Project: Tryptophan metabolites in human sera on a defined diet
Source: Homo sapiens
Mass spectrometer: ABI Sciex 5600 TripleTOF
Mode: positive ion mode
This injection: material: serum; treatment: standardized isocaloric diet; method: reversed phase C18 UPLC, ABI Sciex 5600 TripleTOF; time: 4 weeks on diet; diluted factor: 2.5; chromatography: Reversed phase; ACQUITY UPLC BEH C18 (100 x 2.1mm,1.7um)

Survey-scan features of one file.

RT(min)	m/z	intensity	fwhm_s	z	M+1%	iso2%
12.23	337.296	6.3e2	18	-	-	-
12.23	433.300	5.9e2	21	-	-	-
12.23	108.090	4.9e2	18	-	-	-
12.23	313.182	4.7e2	62	-	-	-
12.23	352.356	4.6e2	14	-	-	-
12.23	130.062	4.4e2	25	-	-	-
12.23	241.137	4.1e2	11	-	-	-
12.23	467.287	4.1e2	7	-	-	-
12.23	97.962	4.0e2	32	-	-	-
12.23	186.977	3.8e2	28	-	-	-
12.23	140.082	3.7e2	44	-	-	-
12.23	348.259	3.5e2	14	-	-	-
12.23	205.109	3.5e2	120	-	-	-
12.23	249.176	3.5e2	23	-	-	-
12.23	283.152	3.3e2	11	-	-	-
12.23	150.143	3.3e2	44	-	-	-
12.23	129.080	2.5e2	11	-	-	-
12.23	234.119	2.2e2	32	-	-	-
12.23	163.092	2.0e2	18	-	-	-
12.23	142.980	1.9e2	21	-	-	-
12.23	172.152	1.7e2	44	-	-	-
12.23	239.265	1.7e2	37	-	-	-
12.23	183.158	1.7e2	37	-	-	-
12.23	140.001	1.7e2	32	-	-	-
12.23	170.135	1.6e2	32	-	-	-
12.23	157.139	1.5e2	16	-	-	-
12.23	243.188	1.5e2	18	-	-	-
12.23	107.095	1.5e2	18	-	-	-
12.23	395.256	1.2e2	23	-	-	-
12.23	140.106	9.3e1	21	-	-	-
12.27	403.319	1.1e3	12	1	28	-
12.27	297.203	9.2e2	14	-	-	-
12.27	177.074	8.6e2	9	-	-	-
12.27	335.167	7.6e2	46	-	-	-
12.27	121.112	6.4e2	18	-	-	-
12.27	323.223	6.3e2	23	-	-	-
12.27	251.195	6.2e2	9	-	-	-
12.27	227.191	5.3e2	9	-	-	-
12.27	239.117	4.2e2	32	-	-	-
12.27	100.965	3.7e2	57	-	-	-
